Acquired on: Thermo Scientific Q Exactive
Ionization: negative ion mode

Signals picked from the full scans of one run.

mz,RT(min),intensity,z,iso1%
120.020,6.09,1.0e5,-,-
97.026,6.09,7.2e4,-,-
885.963,6.09,3.9e4,-,-
246.981,6.10,1.8e5,-,-
566.043,6.10,1.3e5,-,-
140.857,6.10,1.1e5,-,-
519.347,6.10,9.5e4,-,-
97.029,6.10,7.6e4,-,-
141.059,6.10,6.5e4,-,-
196.072,6.10,6.5e4,-,-
141.219,6.10,3.3e4,-,-
220.991,6.10,3.2e4,-,-
328.984,6.11,2.3e5,-,-
82.003,6.11,1.5e5,-,-
668.977,6.11,1.0e5,-,-
135.045,6.11,7.5e4,-,-
300.009,6.11,6.5e4,-,-
417.213,6.11,6.2e4,-,-
418.325,6.11,6.2e4,-,-
320.034,6.11,3.5e5,-,-
85.999,6.11,3.5e5,-,-
241.108,6.11,1.1e5,-,-
648.045,6.11,9.2e4,-,-
221.155,6.11,7.6e4,-,-
359.208,6.11,6.5e4,-,-
680.957,6.11,6.3e4,-,-
377.182,6.11,5.9e4,-,-
267.090,6.11,4.0e4,-,-
402.037,6.12,3.7e5,-,-
146.966,6.12,2.8e5,-,-
484.040,6.12,2.2e5,-,-
130.061,6.12,1.9e5,-,-
305.160,6.12,1.6e5,-,-
472.003,6.12,1.6e5,-,-
390.294,6.12,1.2e5,-,-
275.150,6.12,8.5e4,-,-
157.994,6.12,8.4e4,-,-
435.223,6.12,7.1e4,-,-
125.036,6.12,6.7e4,-,-
463.255,6.12,6.3e4,-,-
